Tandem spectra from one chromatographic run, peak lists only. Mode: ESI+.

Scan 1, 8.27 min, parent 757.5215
tall, > 40 %: 757.5215 | short, ≤ 10 %: 186.1280, 264.1854, 158.9915, 447.2975, 206.1451, 580.5043, 735.5004, 389.2410, 173.1067, 245.1732, 677.4454, 105.0675, 85.1026, 123.0979, 621.4216, 177.0880, 260.1472, 502.3226, 81.0346, 139.0776, 175.1360

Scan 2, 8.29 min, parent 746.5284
tall, > 40 %: 157.1035, 117.0898, 563.3758, 186.1239, 447.2979, 389.2552, 81.0305, 99.0789 | medium, 10–40 %: 505.3410, 101.0945, 448.2916, 679.4651, 621.4104, 177.1241, 108.0863, 215.1457, 175.1316, 277.2110, 235.1676, 564.3820, 331.2094, 233.1720

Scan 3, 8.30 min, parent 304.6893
tall, > 40 %: 139.9859 | medium, 10–40 %: 118.9671, 192.1160, 122.1099, 157.0636, 117.9616, 251.1740, 297.8885, 154.9985, 100.9577, 123.1133, 119.9703, 146.0911, 105.0360, 145.1031, 116.9714, 162.9052, 183.0864, 293.1814, 91.0554, 109.1005, 173.0999

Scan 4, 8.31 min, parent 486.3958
tall, > 40 %: 166.0870, 120.0811 | medium, 10–40 %: 167.0891 | short, ≤ 10 %: 121.0829, 223.1011, 149.0591, 483.3206, 359.0407, 175.0007, 117.0911, 229.0781, 257.2171, 315.0710

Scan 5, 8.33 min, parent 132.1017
tall, > 40 %: 86.0958, 132.0997 | medium, 10–40 %: 89.0028, 111.0279, 97.0086, 99.0052, 107.0122, 86.0413, 101.0109, 100.0141, 98.9616, 129.9410 | short, ≤ 10 %: 110.0145, 121.9651, 115.9654, 116.9694, 117.9561

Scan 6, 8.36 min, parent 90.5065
tall, > 40 %: 88.0037, 89.0032

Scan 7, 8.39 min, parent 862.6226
tall, > 40 %: 264.2701, 520.5125 | medium, 10–40 %: 844.6195, 521.5167, 282.2802, 845.6097, 252.2695, 265.2732 | short, ≤ 10 %: 502.5021, 522.5268, 264.2341, 490.5039, 538.5126, 503.5024, 236.2337, 520.4413, 119.0874, 859.5319, 256.2611, 83.0839, 128.0396, 253.2702

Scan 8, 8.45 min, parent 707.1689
tall, > 40 %: 707.1719 | medium, 10–40 %: 373.0985, 267.0004, 225.0496, 371.1083, 223.0642, 372.0977, 300.0639, 448.1319, 431.0858 | short, ≤ 10 %: 281.0512, 299.0658, 287.0115, 297.0819, 207.0325, 374.1055, 227.0372, 216.1189, 465.9757, 704.5378, 182.0899, 284.0348

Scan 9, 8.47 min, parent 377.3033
tall, > 40 %: 377.3045 | medium, 10–40 %: 97.0987, 107.0884 | short, ≤ 10 %: 227.2100, 195.1812, 303.3091, 149.0620, 321.3245, 375.2810, 375.3435, 111.0793, 113.0898, 135.1136, 203.1211, 200.0978, 288.2057, 99.0769, 142.9775, 221.2202, 208.0629, 83.0863, 89.0578

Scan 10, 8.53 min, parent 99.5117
tall, > 40 %: 97.0096, 98.0066 | medium, 10–40 %: 88.0016, 88.9985, 80.9951, 97.9851 | short, ≤ 10 %: 94.9437, 78.9969

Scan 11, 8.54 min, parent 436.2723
tall, > 40 %: 395.2468, 189.0055 | medium, 10–40 %: 413.2558, 167.0348, 170.9964, 397.2469, 199.0039, 415.2565, 183.0467, 185.0120, 396.2437, 311.1516, 434.3035, 203.0201, 295.1198, 178.9991, 179.0403, 297.1337, 167.0051, 283.1226, 393.2199, 214.9900

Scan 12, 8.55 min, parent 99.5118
tall, > 40 %: 97.0096, 88.0027 | medium, 10–40 %: 89.0007, 98.0014, 93.0020 | short, ≤ 10 %: 79.9943, 97.0432

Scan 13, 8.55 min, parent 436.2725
tall, > 40 %: 395.2542, 142.9994, 140.9860, 255.0904, 155.0029, 393.2347, 174.9919, 170.9974 | medium, 10–40 %: 167.0373, 185.0150, 189.0039, 397.2426, 213.0165, 133.0006, 413.2436, 413.2679, 414.2558, 197.0129, 154.9652, 229.0044, 155.0379, 153.1284

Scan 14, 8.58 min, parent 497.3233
tall, > 40 %: 497.3250 | short, ≤ 10 %: 115.9666, 212.2290, 366.2146, 174.8648, 458.3247, 439.4084, 124.0457, 151.1124, 237.1132, 123.0459, 297.1715, 290.7931, 318.8391, 495.3628, 155.0706, 251.8925, 263.1211, 155.1105, 239.1309, 159.1168, 168.9041

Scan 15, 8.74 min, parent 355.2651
tall, > 40 %: 355.2656 | medium, 10–40 %: 107.0869, 199.1497, 337.2490, 119.0862 | short, ≤ 10 %: 239.1807, 145.0978, 245.1533, 157.1029, 95.0862, 171.1180, 227.1422, 261.1901, 155.0866, 115.9638, 173.1314, 81.0675, 135.1158, 161.1323, 319.2476, 155.0584, 168.0910

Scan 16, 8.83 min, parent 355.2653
tall, > 40 %: 355.2703 | medium, 10–40 %: 157.1004, 181.1245, 245.1555, 113.0607, 145.1039, 131.0842, 175.1132, 169.1071 | short, ≤ 10 %: 95.0831, 120.0956, 219.1392, 167.0381, 111.0856, 119.0879, 175.1327, 252.9324, 277.2071, 121.1018, 169.0515, 239.1744, 241.2001

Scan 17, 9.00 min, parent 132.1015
tall, > 40 %: 86.0949, 132.1015 | medium, 10–40 %: 97.0101, 117.9597, 88.0044, 87.0984, 118.9683, 89.0340 | short, ≤ 10 %: 100.0173, 106.0158, 121.9630, 99.0014, 85.0814, 116.9730, 126.9632, 115.9533

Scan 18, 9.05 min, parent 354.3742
tall, > 40 %: 354.3761 | short, ≤ 10 %: 121.1031, 125.0164, 111.1163, 172.0809, 184.9796, 114.0290, 123.0793, 245.2400, 133.1049, 153.0868, 238.1221, 102.0937, 165.0512, 247.1234, 211.1347, 301.8074, 175.1125, 193.9833, 209.9397, 215.0329, 81.0634

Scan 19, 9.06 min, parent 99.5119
tall, > 40 %: 97.0097, 88.0039 | medium, 10–40 %: 98.0073, 78.9994, 97.9533 | short, ≤ 10 %: 90.9637

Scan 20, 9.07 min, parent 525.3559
tall, > 40 %: 525.3564 | medium, 10–40 %: 522.3181 | short, ≤ 10 %: 523.3077, 123.0794, 206.0189, 522.6019, 154.9794, 429.3572, 95.0874, 155.1060, 243.1459, 259.0731, 333.1967, 129.0887, 162.1037, 418.2553, 201.1269, 484.2731, 145.1017, 284.1844, 325.1405, 166.8774

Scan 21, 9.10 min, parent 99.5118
tall, > 40 %: 97.0099, 88.0034 | medium, 10–40 %: 98.0071 | short, ≤ 10 %: 80.9729, 84.9416, 97.9515

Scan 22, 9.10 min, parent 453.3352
tall, > 40 %: 187.0383, 453.3312 | short, ≤ 10 %: 205.0503, 197.0777, 109.1017, 193.1604, 188.0402, 164.0764, 191.0916, 235.0918, 121.0990, 137.0557, 209.0812, 390.7938, 317.0077, 372.7720, 451.1934, 111.0794, 221.0409, 225.0489, 223.1253, 251.0544

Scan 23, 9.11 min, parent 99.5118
tall, > 40 %: 97.0090, 88.0015 | medium, 10–40 %: 89.0006 | short, ≤ 10 %: 97.9983, 97.9562, 89.0641

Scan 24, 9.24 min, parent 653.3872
tall, > 40 %: 653.3896, 337.1039 | medium, 10–40 %: 338.1093 | short, ≤ 10 %: 227.2035, 115.0761, 283.1682, 634.5707, 241.1442, 248.0524, 130.1562, 264.2733, 243.0857, 99.0410, 177.1165, 311.1420, 156.0370, 383.2158, 229.1022, 331.2684, 233.1602, 133.1005, 195.8100

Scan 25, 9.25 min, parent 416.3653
tall, > 40 %: 416.3655, 151.0760 | medium, 10–40 %: 152.0799, 123.0800 | short, ≤ 10 %: 150.0670, 177.0910, 191.1089, 205.1234, 163.1131, 135.0817, 149.0920, 122.0710, 107.0496, 97.1010, 164.0867, 159.1143, 83.0838, 187.1166, 137.0599, 125.0851, 95.0807, 151.1082

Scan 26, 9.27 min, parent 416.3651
tall, > 40 %: 416.3656, 151.0753 | medium, 10–40 %: 191.1067, 152.0815, 150.0671 | short, ≤ 10 %: 123.0793, 177.0924, 205.1220, 122.0718, 164.0842, 121.0648, 95.0843

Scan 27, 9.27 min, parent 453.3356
tall, > 40 %: 187.0371, 453.3362 | short, ≤ 10 %: 188.0404, 205.0479, 315.1548, 187.1486, 133.0905, 175.1508, 270.2798, 109.1024, 251.8130, 253.1546, 111.1150, 141.0014, 79.0528, 140.0809, 243.1205, 186.9950, 401.2111, 450.2950, 163.0825, 235.1397

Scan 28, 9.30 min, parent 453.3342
tall, > 40 %: 187.0364, 453.3337 | medium, 10–40 %: 188.0433, 205.0447 | short, ≤ 10 %: 97.0624, 140.0713, 79.0547, 132.1057, 309.1348, 228.1199, 151.9391, 451.2302, 209.0516, 137.0961, 311.1387, 86.0953, 189.1258, 202.0127, 411.9907, 135.0834, 155.0157, 195.0615

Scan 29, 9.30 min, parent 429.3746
tall, > 40 %: 165.0914, 429.3773 | medium, 10–40 %: 149.0973, 191.1104, 427.3061, 190.8976, 221.1156, 175.1107, 81.0692, 401.3376, 167.0741, 135.0780, 182.1330, 219.1428, 173.0643, 206.1242, 175.0796, 145.0983, 216.1563, 95.0613, 137.0576, 139.0800

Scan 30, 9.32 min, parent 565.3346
tall, > 40 %: 565.3365 | medium, 10–40 %: 310.3096 | short, ≤ 10 %: 282.2747, 438.3523, 493.2450, 277.2209, 299.3067, 262.2594, 109.0985, 395.3538, 335.1547, 336.1738, 323.3000, 223.0634, 111.0412, 249.1097, 184.1042, 191.1069, 329.3513, 338.1585, 409.2264, 97.1007

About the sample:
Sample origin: Homo sapiens
MS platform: maXis
Preparation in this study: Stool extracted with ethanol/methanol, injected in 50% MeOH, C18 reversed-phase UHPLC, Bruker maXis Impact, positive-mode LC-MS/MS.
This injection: material: stool; recent antibiotic use: <1 month; clinical group: rotavirus vaccine non-responder; extract: ethanol extraction
Data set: CMI - UVA Fecal Metabolomics 10.11.2018
MassIVE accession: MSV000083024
